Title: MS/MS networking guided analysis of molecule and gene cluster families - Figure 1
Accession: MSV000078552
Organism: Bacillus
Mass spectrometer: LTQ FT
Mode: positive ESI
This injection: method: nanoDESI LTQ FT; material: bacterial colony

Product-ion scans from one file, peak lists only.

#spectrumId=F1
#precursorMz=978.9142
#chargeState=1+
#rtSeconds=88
# Ion m/z;int (%)
495.660;13
509.730;13
510.680;15
841.658;15
910.661;21
911.319;19
914.135;15
915.012;17
931.792;64
932.662;78
938.070;13
941.722;40
942.680;18
943.631;21
945.552;17
946.462;29
951.359;18
956.365;15
958.783;31
959.726;100
960.772;72
961.788;16
$$$$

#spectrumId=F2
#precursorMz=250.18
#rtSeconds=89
# Ion m/z;int (%)
120.020;5
159.117;12
163.108;10
165.117;32
167.193;6
173.213;12
177.187;4
181.032;16
182.199;10
189.013;5
190.163;4
191.192;11
204.194;19
205.179;11
206.087;20
208.050;4
209.034;25
214.205;9
221.227;6
231.145;100
232.276;56
233.211;17
$$$$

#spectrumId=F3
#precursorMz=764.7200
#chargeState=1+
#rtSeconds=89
# Ion m/z;int (%)
628.000;16
643.760;13
679.151;12
695.373;18
696.106;20
696.892;20
717.786;57
718.917;14
719.715;21
727.912;11
728.673;15
732.969;15
733.708;19
736.831;26
740.186;14
741.113;10
741.838;18
743.537;10
745.701;100
746.675;39
747.676;25
755.370;13
$$$$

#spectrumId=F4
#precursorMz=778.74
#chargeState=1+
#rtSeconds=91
# Ion m/z;int (%)
440.525;11
641.090;12
659.637;20
706.946;11
708.976;13
709.809;30
710.774;24
714.164;20
715.225;11
731.176;15
731.877;47
732.806;25
733.713;14
736.089;11
738.064;12
744.195;13
744.929;12
745.682;17
756.961;11
759.708;100
760.842;45
761.872;16
$$$$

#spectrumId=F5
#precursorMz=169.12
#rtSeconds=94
# Ion m/z;int (%)
109.088;6
123.158;10
127.154;8
133.102;15
141.178;5
151.158;100
152.153;17
$$$$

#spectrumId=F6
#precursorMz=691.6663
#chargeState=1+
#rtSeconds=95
# Ion m/z;int (%)
301.172;27
352.374;12
413.381;100
463.245;7
510.328;9
527.428;8
528.410;10
571.470;14
622.329;13
623.039;22
623.942;8
624.947;7
630.289;13
631.544;10
643.757;11
644.883;51
645.841;17
667.796;11
672.219;21
672.983;48
673.893;34
674.852;10
$$$$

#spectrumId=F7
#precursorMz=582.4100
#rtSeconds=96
# Ion m/z;int (%)
301.269;24
302.234;17
303.227;18
354.431;10
435.395;13
446.951;11
469.423;14
510.224;11
513.273;20
514.117;21
515.010;14
517.900;12
525.204;17
535.399;30
536.041;55
536.922;19
558.649;22
563.218;34
563.902;100
564.995;57
572.670;18
577.519;13
$$$$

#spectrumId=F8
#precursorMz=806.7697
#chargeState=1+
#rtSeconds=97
# Ion m/z;int (%)
468.452;18
669.958;21
717.752;13
722.763;15
737.757;22
738.803;47
739.841;20
741.794;19
759.130;36
759.827;98
760.753;44
763.697;14
769.897;15
774.590;17
775.557;17
777.117;28
782.472;17
787.465;99
788.146;81
788.985;100
790.052;17
797.282;17
$$$$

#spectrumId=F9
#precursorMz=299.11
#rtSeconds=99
# Ion m/z;int (%)
178.982;7
208.139;26
210.085;6
211.080;77
212.163;9
214.205;7
225.074;34
226.179;9
229.971;45
231.062;6
232.098;8
252.172;5
253.164;8
254.220;7
255.293;4
257.182;5
268.142;9
271.107;100
272.163;17
280.189;24
281.122;28
282.133;7
$$$$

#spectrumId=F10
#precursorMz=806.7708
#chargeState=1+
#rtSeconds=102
# Ion m/z;int (%)
413.280;80
441.363;13
466.474;17
735.423;15
736.043;17
737.082;14
739.919;10
745.579;20
746.509;15
757.782;69
758.895;28
760.585;14
768.176;13
769.516;14
773.711;11
775.709;9
781.411;15
785.810;100
787.216;80
794.493;12
803.593;18
804.758;15
$$$$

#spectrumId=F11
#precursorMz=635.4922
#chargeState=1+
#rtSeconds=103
# Ion m/z;int (%)
250.252;36
338.379;11
408.240;13
413.373;14
466.173;18
498.756;52
499.788;17
544.835;11
566.821;38
568.009;25
588.801;74
589.940;33
591.446;13
598.997;12
605.320;12
611.120;14
612.313;15
616.017;21
616.873;100
617.848;73
618.883;11
625.575;35
$$$$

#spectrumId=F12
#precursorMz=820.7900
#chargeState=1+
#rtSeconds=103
# Ion m/z;int (%)
482.471;15
677.658;14
683.767;35
751.928;41
752.909;41
753.806;13
755.856;26
766.891;12
773.199;24
773.880;100
774.754;56
775.614;20
778.890;13
783.232;16
787.713;22
788.520;13
796.971;15
798.004;13
801.408;60
802.049;91
802.766;86
803.542;38
$$$$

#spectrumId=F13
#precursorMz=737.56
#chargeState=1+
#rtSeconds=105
# Ion m/z;int (%)
466.486;14
481.117;12
538.608;12
601.215;12
607.301;11
617.433;14
652.798;11
665.900;16
668.807;58
669.855;40
670.854;19
673.281;13
690.719;46
691.884;23
696.844;13
703.140;12
707.699;23
714.731;22
718.207;21
718.816;100
719.640;97
720.759;23
$$$$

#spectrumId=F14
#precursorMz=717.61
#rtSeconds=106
# Ion m/z;int (%)
379.389;10
579.861;13
580.777;26
581.774;10
598.235;11
627.049;9
648.819;45
649.806;14
652.960;13
657.536;9
670.083;46
670.949;100
671.882;52
675.449;13
684.230;10
685.120;15
693.040;15
693.831;9
694.705;14
698.169;67
698.924;61
699.807;93
$$$$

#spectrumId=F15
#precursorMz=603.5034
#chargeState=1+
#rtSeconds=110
# Ion m/z;int (%)
265.152;9
467.026;22
483.530;14
484.688;11
507.264;11
513.021;9
518.799;9
534.168;22
534.995;37
535.957;22
556.204;26
556.946;77
557.959;24
566.818;10
569.321;11
579.750;14
584.232;28
585.019;100
585.946;43
587.031;10
593.589;13
594.613;12
$$$$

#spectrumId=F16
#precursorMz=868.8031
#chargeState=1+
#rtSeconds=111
# Ion m/z;int (%)
441.479;16
455.651;16
530.525;19
731.794;20
799.786;17
800.861;30
803.799;18
809.386;16
821.076;22
821.802;57
822.756;40
826.502;14
831.703;30
835.723;32
836.715;20
838.763;22
845.500;15
849.235;38
849.867;100
850.841;77
851.733;49
858.832;19
$$$$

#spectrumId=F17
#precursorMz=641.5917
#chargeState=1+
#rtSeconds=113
# Ion m/z;int (%)
506.878;21
553.296;14
554.275;10
559.159;12
574.132;14
574.930;37
575.994;16
579.171;9
593.208;8
596.302;19
596.914;79
598.025;14
607.008;10
611.792;9
619.431;9
620.108;15
624.319;22
625.104;100
626.112;46
627.189;9
633.279;10
634.176;9
$$$$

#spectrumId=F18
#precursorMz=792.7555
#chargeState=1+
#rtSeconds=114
# Ion m/z;int (%)
522.413;9
676.221;11
677.119;9
721.039;8
722.038;27
723.055;20
733.753;10
736.137;9
743.771;53
744.879;34
745.926;12
746.960;18
754.150;9
757.307;9
761.817;8
766.731;11
771.685;100
772.738;54
773.661;21
781.071;12
789.482;71
790.717;20
$$$$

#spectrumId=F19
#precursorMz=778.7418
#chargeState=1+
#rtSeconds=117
# Ion m/z;int (%)
385.231;14
413.363;10
680.186;8
685.808;9
687.878;9
691.402;11
707.823;23
708.809;26
717.580;13
719.470;10
726.638;15
729.792;41
730.813;23
731.704;9
741.304;13
742.240;9
743.290;9
747.000;11
757.793;100
758.627;29
759.311;35
776.158;11
$$$$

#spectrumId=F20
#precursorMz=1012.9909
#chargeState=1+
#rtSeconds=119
# Ion m/z;int (%)
297.091;8
509.310;25
527.259;22
569.232;7
629.294;7
671.247;27
672.262;9
689.355;70
690.459;16
791.403;11
833.451;33
851.307;100
852.450;25
893.398;20
953.398;67
954.474;22
969.865;11
980.900;9
993.157;10
993.820;14
994.566;22
995.415;30
$$$$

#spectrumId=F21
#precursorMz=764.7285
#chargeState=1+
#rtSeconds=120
# Ion m/z;int (%)
281.187;10
430.321;9
505.422;10
605.333;10
628.109;10
650.908;9
660.604;9
680.329;10
715.911;22
717.110;19
718.214;12
726.781;15
730.662;10
732.048;10
734.779;10
739.083;14
743.608;100
744.658;53
745.885;14
752.909;10
754.775;8
761.611;16
$$$$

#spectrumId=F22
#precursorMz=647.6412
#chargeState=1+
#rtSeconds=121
# Ion m/z;int (%)
310.337;56
311.376;42
312.309;23
338.358;100
339.417;96
340.419;9
366.364;8
367.381;6
371.413;5
392.263;5
503.161;5
512.931;6
580.891;6
581.879;7
584.726;5
602.243;5
602.901;20
603.981;12
625.765;9
626.655;5
631.198;44
632.377;15
$$$$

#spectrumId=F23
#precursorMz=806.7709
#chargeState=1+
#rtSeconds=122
# Ion m/z;int (%)
634.350;21
658.546;14
665.947;29
689.395;22
717.994;16
733.835;25
734.854;21
738.000;15
742.100;16
744.425;21
745.515;32
755.815;85
756.815;55
759.322;13
768.242;17
772.583;15
779.109;17
783.718;100
784.709;52
785.545;29
801.669;42
802.825;17
$$$$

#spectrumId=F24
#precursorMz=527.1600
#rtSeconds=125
# Ion m/z;int (%)
203.191;6
305.157;8
347.174;67
348.191;14
357.674;16
365.159;100
366.201;14
407.284;13
408.326;5
437.168;11
457.974;6
458.980;8
467.178;69
468.311;16
480.246;11
481.047;13
482.008;7
507.402;6
508.312;23
509.261;65
510.349;17
525.627;29
$$$$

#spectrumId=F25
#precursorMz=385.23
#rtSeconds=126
# Ion m/z;int (%)
170.974;10
230.074;9
272.095;15
273.181;19
287.103;74
294.085;11
295.198;14
296.138;12
312.293;10
313.214;10
316.116;18
317.050;16
328.158;10
338.111;12
338.893;16
340.053;12
348.267;10
366.157;72
367.138;100
368.216;36
375.069;11
376.090;19
$$$$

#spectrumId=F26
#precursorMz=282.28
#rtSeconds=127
# Ion m/z;int (%)
163.170;6
165.177;7
191.084;11
191.946;6
195.175;6
200.125;9
209.080;8
213.246;6
214.162;100
215.160;5
221.174;4
235.017;8
236.123;11
237.171;8
246.309;7
247.314;44
251.182;8
263.097;24
264.122;45
265.196;76
266.033;8
272.274;16
$$$$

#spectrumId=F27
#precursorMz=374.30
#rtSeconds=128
# Ion m/z;int (%)
214.191;13
261.250;9
283.215;13
284.214;19
289.140;7
304.985;23
306.088;25
307.148;7
313.237;9
327.065;12
327.925;16
329.135;35
330.051;13
337.205;13
345.108;7
354.756;14
355.374;100
356.284;40
357.264;32
358.363;12
364.313;16
365.273;18
$$$$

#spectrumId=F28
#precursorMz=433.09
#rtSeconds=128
# Ion m/z;int (%)
166.217;7
207.051;55
267.127;7
272.108;6
297.106;4
298.094;8
326.950;10
341.941;4
343.123;6
344.195;6
345.136;4
353.315;8
365.203;100
385.961;6
387.105;79
388.089;6
414.197;17
415.150;30
416.249;10
$$$$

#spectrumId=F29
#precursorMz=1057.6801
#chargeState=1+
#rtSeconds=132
# Ion m/z;int (%)
463.443;15
594.494;9
670.589;9
707.527;27
715.603;8
716.715;6
741.590;36
742.670;24
813.536;100
814.490;61
831.526;11
832.674;5
944.692;55
945.669;36
959.725;5
985.740;12
986.649;11
1029.690;9
1030.729;11
1039.790;6
1040.722;28
1041.799;7
$$$$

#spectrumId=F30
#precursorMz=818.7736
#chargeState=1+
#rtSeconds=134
# Ion m/z;int (%)
480.585;15
682.259;18
689.490;12
710.662;13
727.154;18
727.877;11
749.932;15
750.844;12
754.094;16
755.741;13
765.797;16
768.699;15
771.349;21
772.007;54
772.893;25
782.347;11
799.265;25
800.094;100
800.830;42
801.486;22
802.214;16
810.660;11
$$$$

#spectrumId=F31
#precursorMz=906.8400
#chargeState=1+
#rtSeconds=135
# Ion m/z;int (%)
467.691;10
475.286;12
479.465;9
611.245;34
769.286;65
770.200;30
770.939;16
817.168;12
837.635;22
838.806;15
841.887;26
858.983;11
859.847;74
860.637;42
863.976;11
869.877;14
873.786;20
874.617;17
882.748;16
887.835;100
888.908;35
889.856;20
$$$$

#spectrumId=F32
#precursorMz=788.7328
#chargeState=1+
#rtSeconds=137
# Ion m/z;int (%)
650.415;18
651.811;30
652.975;22
676.112;27
706.026;19
716.096;23
719.051;22
719.861;85
720.729;81
721.859;18
723.809;26
729.211;23
741.898;100
742.888;43
753.546;24
755.338;23
756.371;19
765.792;54
766.553;38
769.720;60
770.375;38
771.135;96
$$$$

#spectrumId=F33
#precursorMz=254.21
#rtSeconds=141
# Ion m/z;int (%)
141.133;4
181.057;8
184.984;17
193.163;6
194.224;26
195.249;30
197.229;13
207.091;100
208.182;15
209.101;11
210.103;11
211.084;17
212.254;8
213.225;7
217.087;13
225.066;21
227.109;4
235.139;75
236.211;50
237.165;20
244.140;6
247.745;14
$$$$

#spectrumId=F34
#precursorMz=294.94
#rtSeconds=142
# Ion m/z;int (%)
164.925;4
226.961;100
248.051;9
249.010;7
250.069;5
277.138;34
$$$$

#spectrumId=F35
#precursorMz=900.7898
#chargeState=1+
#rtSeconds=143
# Ion m/z;int (%)
631.368;8
645.449;100
646.482;5
657.512;7
659.005;15
659.626;27
853.753;8
882.235;9
$$$$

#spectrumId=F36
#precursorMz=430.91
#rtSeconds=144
# Ion m/z;int (%)
227.094;12
294.906;16
362.794;100
384.059;6
384.981;12
411.461;5
412.199;10
413.122;18
421.513;5
$$$$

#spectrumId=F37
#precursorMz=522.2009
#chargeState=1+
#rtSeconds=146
# Ion m/z;int (%)
162.197;20
179.159;13
180.110;100
375.130;15
406.120;19
408.408;10
419.043;10
437.003;41
438.134;12
439.052;11
453.210;12
459.193;10
464.239;25
465.409;12
478.221;10
479.124;15
491.320;10
503.276;38
504.356;29
505.235;29
511.847;15
514.078;12
$$$$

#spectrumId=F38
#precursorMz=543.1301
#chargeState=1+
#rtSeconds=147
# Ion m/z;int (%)
286.118;21
372.841;16
380.273;18
381.281;27
414.260;32
415.121;26
430.718;20
453.229;20
468.038;23
469.043;61
482.229;23
483.147;22
484.142;20
498.184;31
499.363;15
506.420;18
523.576;29
524.512;100
525.404;69
532.601;16
533.639;18
541.618;89
$$$$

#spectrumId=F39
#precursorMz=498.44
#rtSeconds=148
# Ion m/z;int (%)
215.053;18
328.675;20
335.103;17
351.353;29
356.122;16
368.427;21
369.368;29
378.207;17
384.416;26
385.240;17
393.910;28
398.148;18
412.238;25
413.259;16
437.245;17
440.541;16
453.168;30
463.010;48
468.312;16
479.268;76
480.229;100
481.193;35
$$$$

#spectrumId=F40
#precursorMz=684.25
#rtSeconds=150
# Ion m/z;int (%)
469.231;15
480.856;23
498.338;17
513.540;14
521.422;14
535.052;16
536.046;53
537.181;49
550.280;15
552.204;16
554.287;17
555.373;44
568.413;28
570.347;29
571.697;18
595.117;14
639.402;40
640.346;18
641.369;16
665.355;100
666.270;87
667.309;33
$$$$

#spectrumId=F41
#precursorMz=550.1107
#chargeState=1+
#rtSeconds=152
# Ion m/z;int (%)
207.078;100
208.111;53
418.266;7
419.165;7
420.326;12
421.306;15
429.314;10
430.174;28
432.090;9
435.167;11
436.291;14
453.227;10
489.232;8
502.953;7
505.380;14
514.215;8
519.377;7
531.245;51
532.304;28
533.339;19
540.135;13
548.608;27
$$$$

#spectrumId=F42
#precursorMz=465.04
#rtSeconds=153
# Ion m/z;int (%)
242.134;46
246.098;37
262.073;100
266.160;32
285.283;17
303.270;43
305.267;25
317.192;24
321.089;24
335.719;19
336.361;19
364.775;15
366.407;18
406.183;17
418.395;15
419.240;31
420.222;30
421.383;16
446.186;94
447.241;63
448.275;20
455.180;71
$$$$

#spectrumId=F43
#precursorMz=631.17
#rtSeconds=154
# Ion m/z;int (%)
232.093;13
261.784;14
439.256;12
445.304;18
475.422;17
483.187;20
484.180;16
499.329;10
501.430;13
502.178;26
510.428;15
515.408;12
516.370;12
557.882;12
570.289;16
571.268;12
586.254;17
587.413;19
612.286;100
613.262;65
614.424;25
621.118;11
$$$$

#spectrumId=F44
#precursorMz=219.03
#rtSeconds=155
# Ion m/z;int (%)
129.019;9
147.149;9
148.152;17
149.096;6
150.120;9
157.152;5
159.149;21
173.191;14
174.190;21
175.198;65
182.157;15
184.083;4
190.196;7
200.078;100
201.210;96
202.235;11
$$$$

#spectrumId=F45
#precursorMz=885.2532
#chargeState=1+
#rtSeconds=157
# Ion m/z;int (%)
542.075;27
543.188;55
662.046;22
723.401;23
737.491;25
738.350;26
755.477;22
766.127;21
771.683;21
810.750;28
823.465;22
824.319;22
840.445;41
841.498;34
842.349;25
854.312;24
855.222;22
865.504;40
866.513;82
867.398;100
868.336;70
869.441;31
$$$$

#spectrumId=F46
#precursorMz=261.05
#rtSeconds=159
# Ion m/z;int (%)
140.136;5
171.097;4
172.216;5
189.236;6
192.147;9
201.179;5
214.023;5
215.062;7
216.145;5
217.202;9
224.260;6
225.265;5
242.143;100
243.182;79
244.230;25
$$$$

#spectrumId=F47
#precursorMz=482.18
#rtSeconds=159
# Ion m/z;int (%)
262.044;20
319.240;37
326.401;20
340.315;14
353.328;13
354.389;22
365.133;15
366.191;15
367.315;16
368.410;18
407.434;18
421.281;25
424.480;21
437.418;35
438.335;19
451.428;14
452.466;15
463.243;100
464.233;76
465.301;22
472.032;34
473.158;23
$$$$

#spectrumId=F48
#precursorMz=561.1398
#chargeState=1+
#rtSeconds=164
# Ion m/z;int (%)
246.126;15
376.056;17
380.272;18
384.156;26
398.113;19
399.114;15
400.340;14
406.283;16
414.087;16
431.172;19
433.297;15
446.268;21
447.436;13
461.391;19
500.405;15
501.257;13
516.252;32
518.110;19
531.278;15
542.243;53
543.335;100
544.406;28
$$$$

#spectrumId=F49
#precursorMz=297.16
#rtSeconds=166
# Ion m/z;int (%)
156.116;18
164.023;9
166.152;9
168.171;29
207.975;11
213.047;9
223.098;10
225.164;15
226.245;8
237.098;100
238.035;8
250.302;7
252.252;10
253.279;8
260.214;7
261.197;7
266.157;8
278.169;35
279.145;35
280.169;18
282.260;12
288.361;11
$$$$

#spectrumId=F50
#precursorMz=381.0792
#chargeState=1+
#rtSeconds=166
# Ion m/z;int (%)
202.195;59
203.153;49
213.092;17
230.138;16
235.042;33
239.214;25
250.139;62
251.119;18
265.110;14
269.195;17
270.297;19
292.169;22
293.181;14
294.233;16
336.107;14
345.380;13
347.278;13
364.223;100
365.197;92
366.288;54
373.230;64
373.982;25
$$$$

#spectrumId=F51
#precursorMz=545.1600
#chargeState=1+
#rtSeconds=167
# Ion m/z;int (%)
364.245;19
365.214;21
382.237;18
383.165;19
397.236;24
398.193;17
414.470;19
416.378;33
417.257;23
429.402;19
430.230;14
432.213;21
445.491;17
447.262;21
471.131;20
484.106;21
500.436;24
526.284;85
527.283;100
528.202;41
535.174;38
536.069;30
$$$$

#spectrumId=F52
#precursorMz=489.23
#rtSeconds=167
# Ion m/z;int (%)
244.197;11
246.051;15
281.169;21
326.353;16
334.800;13
357.279;16
359.206;15
360.209;26
368.211;12
374.168;13
399.110;15
399.946;14
414.072;30
428.252;11
432.289;13
444.308;24
452.326;14
470.282;100
471.201;63
472.150;20
479.189;29
480.070;17
$$$$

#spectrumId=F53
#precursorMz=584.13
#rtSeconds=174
# Ion m/z;int (%)
241.057;22
297.258;13
343.241;18
415.118;17
421.259;19
436.312;18
437.171;26
452.232;15
454.216;16
455.244;33
463.395;16
468.318;21
469.333;20
470.380;22
484.427;18
539.268;22
540.279;15
565.264;87
566.322;100
567.331;28
573.818;16
574.510;34
$$$$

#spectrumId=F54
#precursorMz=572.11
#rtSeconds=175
# Ion m/z;int (%)
230.064;100
403.927;19
410.327;15
441.098;14
443.333;14
451.301;37
452.071;37
456.291;15
461.254;16
474.213;16
484.364;20
509.353;15
511.145;35
511.958;70
512.992;18
527.126;47
528.293;19
529.263;22
553.196;52
554.288;99
555.198;61
556.130;28
$$$$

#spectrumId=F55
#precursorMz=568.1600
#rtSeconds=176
# Ion m/z;int (%)
225.991;18
399.117;14
407.248;15
415.092;23
420.005;17
421.044;21
436.093;14
438.184;14
439.266;41
452.249;30
453.414;18
454.268;28
507.223;14
509.295;19
523.238;31
524.262;15
525.280;20
549.303;70
550.298;100
551.226;37
557.804;13
558.512;29
$$$$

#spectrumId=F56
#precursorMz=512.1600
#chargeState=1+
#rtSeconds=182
# Ion m/z;int (%)
349.128;9
350.376;10
365.175;29
374.063;22
380.201;11
383.279;13
384.283;9
391.201;10
392.130;100
396.430;15
398.261;15
399.356;10
422.222;9
452.041;67
467.284;9
468.318;12
493.476;54
494.314;54
495.189;17
502.156;18
503.110;41
510.577;16
$$$$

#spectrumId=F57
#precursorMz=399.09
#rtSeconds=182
# Ion m/z;int (%)
230.133;5
246.099;5
250.128;100
251.182;4
265.276;8
286.209;9
298.199;45
308.112;5
380.234;14
381.183;17
382.062;25
389.039;6
390.085;10
$$$$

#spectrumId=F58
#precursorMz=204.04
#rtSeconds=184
# Ion m/z;int (%)
88.113;9
112.117;9
115.044;5
129.113;32
130.145;16
132.125;30
136.110;35
141.125;8
143.137;25
146.020;4
158.208;38
159.085;19
160.200;16
161.895;5
168.133;5
175.218;13
185.179;56
186.230;100
187.219;30
193.067;4
$$$$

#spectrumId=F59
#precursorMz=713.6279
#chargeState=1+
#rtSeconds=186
# Ion m/z;int (%)
208.131;15
370.026;18
527.301;35
543.244;21
544.184;17
565.354;20
583.347;35
584.383;24
592.049;29
593.342;26
597.380;18
599.372;23
650.345;14
652.187;16
668.298;58
669.314;22
678.202;18
694.404;100
695.406;99
696.280;33
697.526;18
703.338;22
$$$$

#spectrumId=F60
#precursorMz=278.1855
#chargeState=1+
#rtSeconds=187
# Ion m/z;int (%)
129.026;5
187.166;6
217.268;5
231.261;5
232.158;14
233.206;5
235.286;6
259.166;46
260.177;100
261.295;13
269.298;5
$$$$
